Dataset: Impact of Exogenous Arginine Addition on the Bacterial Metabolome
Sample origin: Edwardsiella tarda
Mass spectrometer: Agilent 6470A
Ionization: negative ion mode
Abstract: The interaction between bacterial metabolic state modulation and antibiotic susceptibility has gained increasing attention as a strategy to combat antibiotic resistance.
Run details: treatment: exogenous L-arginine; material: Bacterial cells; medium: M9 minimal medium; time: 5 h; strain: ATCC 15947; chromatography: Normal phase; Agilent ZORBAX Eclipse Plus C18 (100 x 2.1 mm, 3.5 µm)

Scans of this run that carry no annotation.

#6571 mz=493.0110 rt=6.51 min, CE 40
{"data": [[473.000, 331], [452.998, 301], [432.995, 202], [412.988, 250], [392.984, 303], [364.984, 178], [344.941, 1000], [326.987, 203], [324.988, 184], [300.990, 232], [276.989, 214], [270.924, 185], [267.232, 241], [264.990, 215], [252.989, 233], [227.201, 211], [152.995, 229], [78.958, 177]]}

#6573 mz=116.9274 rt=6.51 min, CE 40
{"data": [[116.928, 1000], [100.925, 24], [99.925, 177]]}

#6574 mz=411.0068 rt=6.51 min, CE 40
{"data": [[390.991, 877], [370.990, 744], [350.985, 1000], [342.983, 229], [340.983, 208], [330.978, 786], [322.993, 199], [310.997, 260], [302.984, 942], [290.988, 199], [278.986, 195], [274.885, 479], [264.987, 368], [262.993, 235], [242.988, 184], [221.240, 288], [206.897, 596], [138.909, 206]]}

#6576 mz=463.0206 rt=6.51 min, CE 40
{"data": [[295.264, 1000]]}

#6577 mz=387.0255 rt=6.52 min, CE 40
{"data": [[366.979, 1000], [346.991, 876], [326.983, 901], [319.113, 228], [318.979, 281], [306.983, 353], [290.986, 271], [286.992, 270], [282.981, 366], [278.981, 219], [254.986, 206], [251.126, 886], [243.005, 247], [240.988, 236], [222.998, 313], [218.799, 245], [216.989, 286], [202.991, 220]]}

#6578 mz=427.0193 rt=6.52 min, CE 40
{"data": [[407.001, 796], [386.997, 962], [366.990, 1000], [358.992, 601], [346.992, 994], [340.989, 336], [338.987, 334], [326.983, 925], [318.985, 476], [302.989, 385], [298.994, 338], [290.984, 773], [283.001, 297], [280.985, 343], [276.989, 369], [252.990, 365], [250.992, 296], [112.984, 487]]}

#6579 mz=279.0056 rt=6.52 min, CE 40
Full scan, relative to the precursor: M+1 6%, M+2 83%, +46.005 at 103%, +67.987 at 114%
{"data": [[261.149, 144], [259.001, 753], [250.992, 59], [238.993, 1000], [231.007, 219], [230.986, 70], [228.990, 112], [218.987, 526], [210.998, 316], [202.992, 88], [192.989, 124], [190.992, 482], [152.995, 57], [142.992, 50], [140.995, 58], [116.995, 158], [96.959, 251], [92.995, 164]]}

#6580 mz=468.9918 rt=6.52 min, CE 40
{"data": [[449.004, 331], [428.983, 354], [408.986, 434], [388.986, 376], [368.996, 235], [348.993, 218], [345.015, 290], [344.977, 213], [325.008, 687], [316.985, 235], [305.002, 796], [302.988, 231], [300.987, 185], [284.995, 672], [278.984, 403], [266.986, 282], [264.989, 1000], [252.989, 199]]}

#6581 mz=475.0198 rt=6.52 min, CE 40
{"data": [[454.996, 858], [434.998, 1000], [414.992, 832], [394.996, 702], [374.990, 679], [354.983, 551], [338.988, 322], [334.997, 318], [330.979, 324], [326.985, 835], [302.985, 311], [290.988, 562], [288.989, 393], [270.999, 351], [252.990, 350], [238.992, 355], [226.993, 309], [178.992, 334]]}

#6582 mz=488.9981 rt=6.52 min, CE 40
{"data": [[489.005, 1000], [469.005, 335], [448.998, 322], [429.000, 284], [408.988, 215], [388.989, 430], [364.987, 191], [352.853, 225], [320.990, 176], [314.986, 210], [302.985, 296], [300.991, 186], [284.997, 174], [276.989, 273], [266.984, 225], [264.988, 180], [154.991, 170], [148.956, 275]]}

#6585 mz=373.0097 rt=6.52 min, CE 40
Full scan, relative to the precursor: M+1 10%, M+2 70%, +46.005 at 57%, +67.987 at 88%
{"data": [[357.016, 357], [352.981, 1000], [332.992, 661], [312.988, 748], [304.980, 272], [302.987, 166], [292.982, 639], [284.997, 336], [269.004, 340], [266.986, 644], [264.988, 713], [248.995, 411], [242.986, 184], [232.109, 223], [228.989, 624], [225.006, 190], [216.988, 251], [92.995, 173]]}

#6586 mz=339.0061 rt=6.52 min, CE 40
{"data": [[318.984, 579], [298.992, 803], [290.985, 522], [278.983, 1000], [259.001, 190], [254.985, 260], [252.988, 140], [250.993, 287], [238.991, 141], [232.983, 160], [230.984, 151], [218.868, 119], [218.239, 313], [204.989, 165], [202.992, 192], [116.994, 181], [96.959, 289], [92.994, 209]]}

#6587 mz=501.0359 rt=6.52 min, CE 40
{"data": [[481.000, 345], [461.003, 336], [440.981, 198], [396.990, 267], [376.986, 287], [357.015, 361], [356.978, 318], [352.983, 165], [337.010, 464], [328.983, 239], [326.987, 206], [317.004, 586], [296.994, 1000], [290.985, 585], [276.988, 774], [264.988, 162], [240.989, 305], [219.243, 616]]}

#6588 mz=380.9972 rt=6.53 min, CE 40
{"data": [[360.996, 585], [340.980, 1000], [320.996, 423], [312.992, 112], [300.988, 445], [294.981, 99], [292.981, 178], [290.984, 332], [280.980, 212], [276.989, 95], [272.996, 151], [266.987, 156], [264.989, 182], [256.983, 98], [252.987, 248], [228.988, 144], [216.989, 114], [178.991, 107]]}

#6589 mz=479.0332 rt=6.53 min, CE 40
{"data": [[459.002, 338], [439.000, 367], [418.993, 318], [398.997, 275], [378.986, 179], [358.987, 185], [352.984, 216], [350.985, 202], [314.987, 331], [302.987, 281], [294.999, 194], [290.987, 171], [274.993, 225], [274.885, 246], [246.998, 301], [240.988, 183], [217.902, 1000], [206.897, 386]]}

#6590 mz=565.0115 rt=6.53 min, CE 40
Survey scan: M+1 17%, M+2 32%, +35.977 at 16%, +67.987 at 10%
{"data": [[565.019, 603], [545.024, 287], [465.010, 271], [420.989, 350], [401.022, 501], [381.017, 611], [380.973, 347], [361.009, 578], [352.985, 459], [341.000, 1000], [320.994, 969], [314.984, 800], [302.988, 535], [300.988, 900], [288.989, 249], [278.985, 255], [170.987, 259], [78.958, 339]]}

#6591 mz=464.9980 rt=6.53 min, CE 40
{"data": [[464.997, 152], [444.988, 66], [424.995, 69], [404.990, 56], [384.985, 61], [364.982, 76], [341.001, 53], [320.997, 55], [300.990, 89], [297.271, 102], [296.267, 1000], [295.264, 264], [290.985, 60], [280.985, 47], [272.996, 46], [267.233, 100], [252.988, 90], [78.958, 65]]}

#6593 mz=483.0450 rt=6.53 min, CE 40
{"data": [[462.992, 409], [442.999, 298], [422.993, 355], [402.986, 302], [378.997, 268], [358.990, 450], [338.984, 496], [326.988, 308], [319.017, 260], [318.982, 746], [299.012, 417], [290.985, 751], [287.223, 1000], [285.206, 452], [279.005, 371], [259.000, 267], [252.990, 308], [78.958, 371]]}

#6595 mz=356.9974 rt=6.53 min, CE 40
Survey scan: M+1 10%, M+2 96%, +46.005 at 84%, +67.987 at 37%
{"data": [[356.993, 666], [336.988, 752], [316.980, 1000], [308.996, 125], [296.996, 441], [292.985, 105], [290.986, 214], [288.988, 252], [276.988, 417], [268.982, 360], [266.986, 598], [240.988, 353], [220.984, 109], [218.145, 200], [202.992, 116], [154.991, 129], [116.995, 184], [92.995, 244]]}

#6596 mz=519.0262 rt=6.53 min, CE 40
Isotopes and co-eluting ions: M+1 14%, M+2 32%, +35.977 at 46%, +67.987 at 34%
{"data": [[499.010, 173], [478.993, 115], [458.994, 129], [438.997, 177], [418.992, 102], [398.989, 126], [395.009, 226], [375.003, 369], [354.998, 414], [350.988, 105], [334.993, 570], [314.986, 820], [264.989, 190], [248.097, 171], [220.029, 254], [134.046, 1000], [96.968, 152], [78.958, 331]]}

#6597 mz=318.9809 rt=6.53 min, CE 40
{"data": [[318.984, 1000], [298.991, 460], [290.986, 167], [278.983, 745], [259.001, 168], [254.985, 150], [251.126, 863], [250.993, 145], [238.992, 156], [232.983, 194], [219.057, 135], [204.988, 178], [202.992, 132], [182.987, 115], [168.988, 172], [154.992, 184], [118.991, 186], [116.994, 193]]}

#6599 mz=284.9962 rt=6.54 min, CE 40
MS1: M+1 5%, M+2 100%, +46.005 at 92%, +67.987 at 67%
{"data": [[285.000, 687], [268.944, 91], [264.989, 1000], [256.984, 67], [244.982, 655], [236.995, 56], [224.996, 107], [216.989, 596], [214.992, 67], [197.002, 86], [194.986, 75], [178.992, 326], [176.995, 56], [154.991, 63], [148.956, 74], [128.994, 50], [116.994, 57], [115.919, 80]]}

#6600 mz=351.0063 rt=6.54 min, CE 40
{"data": [[330.995, 519], [310.992, 562], [302.984, 340], [290.984, 1000], [271.001, 163], [266.983, 207], [264.990, 137], [262.992, 172], [250.993, 129], [244.983, 202], [240.989, 209], [219.208, 118], [219.181, 122], [216.988, 260], [214.992, 142], [202.992, 122], [178.992, 152], [116.994, 136]]}

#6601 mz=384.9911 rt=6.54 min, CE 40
{"data": [[384.990, 264], [364.981, 180], [344.974, 117], [324.988, 111], [316.979, 55], [304.980, 71], [296.995, 49], [281.003, 54], [278.985, 147], [276.987, 60], [266.986, 50], [260.995, 45], [248.959, 127], [240.988, 72], [228.988, 40], [216.989, 47], [180.972, 119], [112.984, 1000]]}

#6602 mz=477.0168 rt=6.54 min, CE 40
{"data": [[456.996, 911], [436.997, 1000], [416.983, 909], [396.987, 860], [376.987, 820], [356.991, 352], [348.991, 328], [332.999, 571], [326.986, 564], [312.990, 550], [302.986, 371], [300.991, 501], [290.988, 351], [288.991, 338], [264.990, 693], [252.987, 398], [240.989, 515], [226.992, 328]]}

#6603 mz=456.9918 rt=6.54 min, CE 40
{"data": [[456.998, 1000], [436.990, 438], [416.994, 377], [396.987, 365], [376.981, 480], [356.992, 218], [336.992, 222], [330.982, 206], [326.986, 241], [312.991, 155], [308.997, 170], [302.987, 231], [300.988, 164], [290.987, 250], [288.985, 323], [266.986, 161], [264.990, 207], [92.994, 153]]}

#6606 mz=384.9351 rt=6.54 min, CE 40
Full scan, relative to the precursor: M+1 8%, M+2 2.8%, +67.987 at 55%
{"data": [[364.981, 154], [344.984, 106], [324.989, 107], [316.980, 41], [304.987, 58], [296.996, 57], [281.002, 31], [278.985, 127], [276.987, 80], [266.986, 49], [260.998, 53], [256.984, 32], [248.960, 121], [240.988, 72], [228.989, 44], [216.989, 39], [180.972, 113], [112.984, 1000]]}

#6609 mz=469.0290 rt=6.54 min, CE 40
{"data": [[448.998, 395], [428.992, 309], [408.989, 310], [388.985, 406], [368.990, 304], [348.991, 240], [345.019, 351], [344.976, 206], [342.982, 225], [325.009, 516], [320.997, 212], [305.002, 715], [302.987, 292], [300.990, 238], [284.995, 741], [278.986, 391], [266.986, 250], [264.989, 1000]]}

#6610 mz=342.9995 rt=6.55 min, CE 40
{"data": [[322.992, 1000], [302.983, 994], [294.981, 117], [283.009, 192], [282.980, 226], [274.885, 218], [266.984, 149], [262.992, 297], [256.983, 191], [254.986, 114], [252.987, 145], [234.999, 187], [228.989, 168], [216.989, 243], [214.992, 170], [206.897, 544], [156.920, 123], [138.909, 146]]}

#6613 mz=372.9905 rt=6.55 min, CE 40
{"data": [[372.992, 1000], [357.014, 292], [352.981, 607], [332.993, 367], [312.988, 378], [304.985, 117], [292.982, 308], [284.996, 165], [269.005, 172], [266.986, 333], [264.988, 372], [248.995, 235], [242.986, 143], [228.988, 323], [226.991, 132], [225.006, 112], [216.989, 167], [208.975, 110]]}

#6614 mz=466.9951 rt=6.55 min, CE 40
{"data": [[466.997, 1000], [446.989, 434], [426.980, 428], [406.991, 430], [386.988, 382], [366.985, 284], [363.004, 191], [342.996, 282], [340.985, 365], [338.987, 319], [322.991, 491], [302.983, 631], [290.987, 338], [278.986, 186], [252.990, 273], [228.988, 186], [219.126, 262], [219.100, 388]]}

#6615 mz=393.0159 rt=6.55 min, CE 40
{"data": [[372.989, 827], [352.980, 1000], [332.996, 573], [312.988, 399], [306.979, 252], [304.980, 196], [302.983, 317], [292.981, 364], [284.996, 158], [276.990, 147], [266.986, 226], [264.988, 511], [240.989, 214], [216.989, 146], [144.990, 203], [112.985, 178], [92.995, 148], [68.994, 239]]}

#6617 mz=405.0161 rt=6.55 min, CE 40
{"data": [[384.995, 788], [364.981, 902], [344.994, 537], [324.989, 762], [318.982, 198], [316.981, 288], [304.982, 426], [301.008, 228], [296.996, 339], [281.002, 640], [278.984, 307], [276.987, 457], [268.868, 253], [260.994, 628], [254.985, 334], [252.991, 215], [240.989, 1000], [200.881, 309]]}

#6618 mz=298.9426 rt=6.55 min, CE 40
{"data": [[298.943, 1000], [282.995, 39], [278.983, 354], [259.002, 75], [250.991, 42], [238.992, 135], [232.983, 86], [228.988, 39], [219.059, 39], [218.986, 55], [204.988, 81], [190.992, 58], [182.987, 38], [154.991, 66], [116.994, 71], [98.955, 88], [92.994, 37], [79.956, 214]]}

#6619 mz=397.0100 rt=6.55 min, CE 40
{"data": [[376.991, 1000], [356.985, 980], [336.989, 613], [328.981, 426], [316.982, 583], [308.996, 336], [290.985, 930], [288.988, 610], [268.980, 385], [252.986, 278], [240.988, 610], [218.079, 668], [192.928, 434], [146.922, 295], [112.985, 261], [90.932, 467], [78.958, 334], [68.995, 270]]}

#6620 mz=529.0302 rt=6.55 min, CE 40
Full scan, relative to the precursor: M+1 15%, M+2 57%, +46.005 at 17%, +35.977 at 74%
{"data": [[509.012, 445], [489.004, 385], [469.003, 257], [448.990, 335], [428.995, 381], [405.009, 252], [385.003, 285], [365.000, 506], [344.994, 264], [340.984, 202], [324.989, 826], [314.986, 280], [304.985, 364], [296.997, 427], [290.987, 268], [276.990, 526], [217.896, 1000], [217.869, 562]]}

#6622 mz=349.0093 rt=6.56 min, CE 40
{"data": [[328.979, 1000], [308.996, 424], [300.991, 124], [288.988, 611], [282.980, 62], [280.984, 109], [278.984, 134], [272.995, 75], [268.981, 377], [264.989, 86], [252.988, 146], [244.983, 71], [240.988, 351], [238.990, 64], [219.917, 113], [219.891, 60], [216.989, 137], [202.992, 114]]}

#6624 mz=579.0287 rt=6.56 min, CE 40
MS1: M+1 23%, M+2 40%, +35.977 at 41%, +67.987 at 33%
{"data": [[539.009, 312], [455.011, 380], [435.005, 687], [414.996, 598], [394.995, 690], [374.988, 725], [354.982, 682], [346.990, 376], [342.981, 281], [326.985, 1000], [324.992, 292], [306.919, 365], [294.999, 500], [288.991, 531], [276.989, 413], [238.933, 336], [112.984, 409], [102.955, 687]]}

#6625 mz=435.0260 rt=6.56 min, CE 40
{"data": [[414.988, 335], [394.993, 308], [374.985, 328], [354.987, 198], [330.997, 128], [328.980, 192], [326.985, 287], [314.989, 131], [311.974, 535], [310.992, 154], [306.982, 107], [290.984, 344], [267.233, 1000], [266.985, 168], [240.989, 211], [218.987, 133], [92.995, 130], [79.956, 113]]}

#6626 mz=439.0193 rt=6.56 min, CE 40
{"data": [[418.993, 726], [398.989, 806], [378.979, 796], [358.990, 488], [350.988, 208], [338.983, 705], [330.982, 275], [314.989, 274], [302.987, 321], [292.986, 223], [290.988, 266], [266.984, 192], [264.989, 188], [242.184, 395], [241.180, 1000], [216.989, 242], [196.037, 226], [78.958, 354]]}

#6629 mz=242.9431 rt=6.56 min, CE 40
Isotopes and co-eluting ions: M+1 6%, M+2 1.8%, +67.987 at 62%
{"data": [[225.147, 40], [223.001, 77], [222.979, 33], [202.991, 93], [194.987, 42], [181.159, 60], [174.955, 1000], [160.974, 31], [146.960, 774], [118.965, 170], [92.994, 37]]}

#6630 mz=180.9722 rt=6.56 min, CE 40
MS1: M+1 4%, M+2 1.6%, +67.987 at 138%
{"data": [[112.984, 1000], [68.994, 31]]}

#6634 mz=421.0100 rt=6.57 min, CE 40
{"data": [[400.989, 715], [380.977, 640], [360.994, 558], [352.982, 362], [340.981, 1000], [320.996, 440], [316.986, 307], [314.984, 321], [312.990, 379], [300.988, 365], [292.981, 346], [290.986, 261], [266.984, 298], [264.988, 470], [253.217, 985], [228.989, 319], [152.995, 502], [78.958, 320]]}

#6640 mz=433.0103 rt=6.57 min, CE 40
{"data": [[433.005, 1000], [412.993, 459], [392.982, 479], [372.986, 451], [352.981, 664], [328.984, 184], [324.990, 189], [312.991, 179], [308.996, 178], [306.979, 211], [304.982, 195], [288.990, 308], [284.972, 511], [276.988, 253], [268.984, 182], [268.943, 171], [264.989, 187], [240.989, 322]]}

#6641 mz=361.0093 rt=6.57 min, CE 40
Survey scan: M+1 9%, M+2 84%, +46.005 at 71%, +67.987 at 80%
{"data": [[340.979, 1000], [320.996, 600], [312.989, 93], [300.989, 743], [292.982, 102], [290.984, 291], [280.982, 491], [272.998, 306], [266.986, 110], [264.989, 107], [254.987, 135], [252.988, 600], [228.989, 95], [220.958, 138], [216.989, 93], [214.992, 117], [112.984, 223], [68.994, 236]]}

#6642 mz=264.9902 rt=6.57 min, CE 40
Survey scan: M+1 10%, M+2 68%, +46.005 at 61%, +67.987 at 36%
{"data": [[264.989, 1000], [244.982, 395], [224.996, 48], [218.161, 91], [216.989, 402], [214.991, 36], [204.989, 29], [197.153, 23], [197.001, 39], [196.867, 22], [194.986, 38], [178.992, 184], [176.994, 35], [128.994, 35], [116.994, 32], [112.984, 41], [79.956, 34], [68.994, 22]]}

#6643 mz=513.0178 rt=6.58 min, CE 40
{"data": [[492.998, 780], [473.012, 776], [432.992, 778], [412.998, 591], [388.985, 465], [364.986, 576], [349.006, 539], [340.985, 563], [329.000, 754], [308.994, 906], [302.987, 636], [290.987, 693], [288.989, 1000], [276.989, 570], [267.232, 659], [264.990, 846], [252.988, 518], [104.953, 509]]}

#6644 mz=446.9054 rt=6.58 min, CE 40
{"data": [[426.987, 291], [406.985, 265], [386.991, 290], [366.978, 219], [346.987, 126], [340.984, 187], [338.989, 154], [326.989, 185], [318.982, 184], [302.985, 136], [298.992, 180], [290.987, 176], [283.000, 197], [252.989, 154], [242.943, 510], [218.062, 481], [174.955, 1000], [146.960, 505]]}

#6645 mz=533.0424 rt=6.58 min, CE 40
{"data": [[513.013, 205], [472.993, 296], [452.981, 212], [408.996, 345], [388.980, 225], [369.016, 381], [368.977, 338], [349.008, 503], [340.981, 534], [329.001, 554], [318.983, 268], [308.994, 823], [302.985, 555], [296.268, 445], [290.986, 433], [288.988, 796], [252.989, 264], [218.250, 1000]]}

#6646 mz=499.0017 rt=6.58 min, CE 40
{"data": [[498.999, 650], [479.003, 338], [458.992, 214], [439.003, 360], [418.992, 340], [374.999, 336], [354.999, 369], [350.988, 221], [334.991, 422], [314.985, 771], [310.993, 188], [302.987, 206], [290.988, 263], [264.990, 344], [240.988, 234], [228.988, 226], [226.992, 201], [218.118, 1000]]}

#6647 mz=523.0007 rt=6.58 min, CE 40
{"data": [[523.007, 757], [503.011, 271], [482.995, 293], [462.993, 387], [455.244, 231], [442.986, 294], [422.997, 252], [418.990, 258], [398.984, 317], [378.977, 727], [328.984, 297], [295.265, 403], [290.987, 389], [287.223, 324], [264.991, 238], [218.086, 341], [218.060, 1000], [112.984, 314]]}

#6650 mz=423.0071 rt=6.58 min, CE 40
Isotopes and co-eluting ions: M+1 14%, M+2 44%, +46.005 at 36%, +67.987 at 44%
{"data": [[402.991, 657], [382.989, 446], [362.985, 578], [342.978, 456], [318.999, 465], [316.985, 153], [314.984, 587], [298.991, 741], [295.000, 172], [292.985, 170], [278.985, 1000], [276.989, 244], [274.994, 200], [266.986, 202], [264.989, 163], [228.988, 153], [92.994, 168], [78.958, 144]]}

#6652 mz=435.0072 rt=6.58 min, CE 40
{"data": [[414.986, 435], [394.983, 334], [374.985, 373], [354.979, 251], [334.993, 172], [330.999, 174], [328.981, 258], [326.985, 287], [314.990, 156], [311.975, 541], [310.994, 172], [290.984, 385], [267.233, 1000], [266.985, 188], [240.988, 194], [218.914, 127], [218.887, 209], [92.994, 122]]}

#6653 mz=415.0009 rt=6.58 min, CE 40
{"data": [[414.995, 1000], [394.986, 374], [374.988, 528], [354.989, 493], [334.991, 475], [328.980, 251], [326.984, 360], [314.982, 466], [306.984, 224], [290.987, 280], [288.989, 207], [286.994, 179], [278.987, 182], [271.001, 151], [268.986, 168], [250.994, 155], [240.988, 353], [238.994, 148]]}

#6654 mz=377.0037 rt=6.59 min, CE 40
{"data": [[356.983, 901], [336.988, 793], [328.986, 254], [326.986, 219], [316.988, 1000], [308.995, 289], [296.997, 551], [292.981, 695], [290.986, 740], [288.988, 493], [276.987, 525], [268.982, 640], [266.987, 250], [242.987, 246], [240.988, 686], [218.909, 411], [104.953, 251], [92.994, 253]]}

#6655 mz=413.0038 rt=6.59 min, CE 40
{"data": [[392.991, 656], [372.989, 621], [352.981, 1000], [332.995, 353], [326.987, 150], [324.990, 177], [312.988, 257], [306.981, 379], [304.985, 194], [302.983, 268], [292.985, 165], [284.997, 151], [276.989, 245], [268.984, 161], [264.989, 393], [256.981, 247], [240.989, 356], [228.989, 172]]}

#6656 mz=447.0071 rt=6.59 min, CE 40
{"data": [[426.988, 219], [406.986, 244], [386.989, 226], [366.985, 193], [358.993, 101], [346.990, 162], [340.979, 159], [338.985, 175], [326.984, 161], [318.984, 122], [302.986, 123], [298.992, 133], [290.983, 207], [282.998, 136], [252.990, 104], [242.944, 355], [174.955, 1000], [146.960, 427]]}

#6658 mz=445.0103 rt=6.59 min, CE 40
{"data": [[424.993, 797], [404.991, 799], [384.987, 748], [376.987, 302], [364.981, 1000], [344.993, 289], [340.999, 280], [336.991, 246], [320.997, 319], [318.981, 365], [316.984, 289], [314.986, 284], [300.990, 332], [290.986, 511], [288.990, 334], [276.989, 241], [268.985, 344], [252.989, 271]]}

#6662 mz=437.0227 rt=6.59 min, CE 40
{"data": [[418.962, 331], [416.993, 617], [396.988, 857], [376.983, 1000], [356.986, 644], [336.989, 461], [328.988, 282], [326.986, 378], [316.980, 350], [313.013, 387], [293.002, 338], [290.984, 508], [288.987, 388], [272.995, 761], [266.987, 447], [252.989, 668], [241.181, 301], [216.988, 321]]}

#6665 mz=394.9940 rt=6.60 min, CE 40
{"data": [[394.999, 1000], [374.987, 612], [354.981, 593], [334.988, 474], [326.986, 247], [314.984, 606], [306.979, 301], [290.983, 185], [288.988, 158], [278.986, 138], [268.983, 275], [264.990, 138], [240.989, 287], [227.201, 311], [190.928, 270], [146.937, 227], [102.947, 191], [78.958, 349]]}

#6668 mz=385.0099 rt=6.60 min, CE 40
{"data": [[364.981, 155], [344.973, 113], [324.988, 94], [316.980, 40], [304.986, 36], [296.995, 44], [284.996, 33], [278.985, 107], [276.988, 72], [266.985, 40], [260.996, 39], [248.960, 127], [240.989, 60], [216.988, 41], [180.972, 126], [112.984, 1000]]}

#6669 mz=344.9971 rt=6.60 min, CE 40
{"data": [[324.989, 1000], [316.981, 266], [304.999, 660], [296.996, 126], [284.994, 654], [278.985, 513], [276.988, 398], [266.986, 146], [264.987, 906], [260.996, 119], [256.981, 453], [240.988, 177], [238.992, 143], [236.996, 119], [228.988, 427], [218.988, 135], [190.992, 213], [178.992, 116]]}

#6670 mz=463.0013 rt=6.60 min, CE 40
{"data": [[462.997, 38], [295.264, 1000], [78.958, 31]]}

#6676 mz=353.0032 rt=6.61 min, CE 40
{"data": [[332.975, 831], [312.986, 629], [304.984, 169], [302.987, 213], [292.981, 578], [284.995, 224], [266.986, 1000], [264.988, 673], [252.990, 236], [228.989, 275], [218.782, 441], [216.988, 469], [216.944, 155], [178.992, 176], [148.956, 156], [146.937, 199], [102.947, 247], [96.959, 239]]}

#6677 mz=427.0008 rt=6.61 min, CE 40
{"data": [[407.001, 1000], [386.992, 988], [366.984, 985], [358.994, 340], [346.990, 821], [342.983, 338], [340.984, 320], [338.989, 444], [326.983, 805], [318.983, 465], [302.986, 333], [300.989, 294], [290.983, 712], [283.001, 289], [252.989, 400], [218.274, 973], [214.993, 284], [112.984, 528]]}

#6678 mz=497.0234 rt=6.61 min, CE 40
{"data": [[477.002, 670], [457.004, 596], [436.997, 443], [416.991, 613], [396.993, 346], [376.990, 576], [352.997, 573], [348.991, 344], [332.997, 615], [330.982, 366], [312.991, 625], [302.986, 497], [292.984, 444], [264.988, 752], [252.988, 353], [240.989, 367], [218.253, 1000], [218.226, 619]]}

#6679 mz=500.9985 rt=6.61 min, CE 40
{"data": [[481.004, 481], [440.986, 428], [420.993, 406], [400.983, 614], [396.989, 382], [380.997, 432], [376.987, 403], [357.020, 304], [356.979, 522], [337.007, 629], [328.984, 339], [326.988, 369], [317.002, 731], [296.994, 924], [290.985, 792], [276.989, 867], [240.988, 341], [219.182, 1000]]}

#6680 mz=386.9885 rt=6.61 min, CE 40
{"data": [[386.986, 1000], [366.977, 617], [346.988, 416], [326.984, 508], [318.976, 151], [316.981, 159], [306.983, 232], [290.985, 169], [286.993, 114], [282.978, 135], [278.987, 138], [276.989, 106], [254.986, 99], [243.005, 103], [240.989, 180], [238.992, 119], [222.998, 99], [216.989, 124]]}

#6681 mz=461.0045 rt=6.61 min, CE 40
{"data": [[440.989, 1000], [420.988, 672], [400.990, 640], [380.978, 783], [372.992, 205], [360.993, 409], [352.987, 393], [340.983, 306], [332.997, 288], [314.987, 551], [312.990, 205], [302.986, 224], [296.995, 225], [288.993, 211], [276.988, 222], [264.990, 436], [240.989, 300], [224.835, 217]]}

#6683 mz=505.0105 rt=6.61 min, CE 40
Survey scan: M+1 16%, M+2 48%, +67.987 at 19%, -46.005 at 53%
{"data": [[505.008, 685], [485.004, 263], [464.993, 242], [444.997, 260], [424.988, 254], [404.985, 168], [401.001, 215], [380.996, 489], [360.987, 445], [340.981, 1000], [326.988, 133], [316.984, 132], [290.984, 440], [267.233, 156], [264.990, 142], [218.861, 655], [216.988, 130], [164.927, 163]]}

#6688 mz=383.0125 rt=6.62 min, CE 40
{"data": [[362.989, 800], [342.987, 839], [322.991, 973], [316.984, 199], [314.984, 621], [302.984, 1000], [294.987, 186], [283.000, 322], [278.987, 231], [274.994, 221], [266.984, 427], [262.993, 201], [256.983, 325], [238.993, 211], [228.989, 315], [226.992, 187], [116.995, 170], [110.974, 184]]}

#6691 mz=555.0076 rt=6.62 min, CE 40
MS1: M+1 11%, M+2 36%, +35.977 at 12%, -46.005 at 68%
{"data": [[514.995, 339], [474.993, 374], [451.000, 291], [430.992, 647], [426.993, 289], [410.989, 560], [406.995, 274], [390.975, 1000], [340.986, 569], [338.988, 271], [331.000, 284], [322.995, 289], [300.993, 266], [290.986, 377], [267.233, 503], [152.996, 291], [92.994, 314], [78.958, 276]]}

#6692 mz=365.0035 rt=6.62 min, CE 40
{"data": [[344.982, 882], [324.988, 909], [316.979, 534], [304.992, 451], [296.994, 345], [294.981, 168], [284.996, 310], [278.986, 1000], [276.988, 562], [266.985, 357], [264.986, 392], [256.985, 237], [240.987, 325], [228.988, 433], [218.987, 203], [179.935, 159], [103.919, 201], [92.994, 143]]}

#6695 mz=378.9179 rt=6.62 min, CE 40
{"data": [[358.991, 268], [338.984, 335], [318.978, 316], [298.990, 81], [290.984, 363], [288.988, 50], [272.993, 48], [270.997, 38], [268.985, 71], [252.989, 118], [250.990, 55], [242.943, 259], [240.987, 60], [218.807, 128], [202.990, 43], [174.955, 1000], [146.960, 550], [118.964, 58]]}
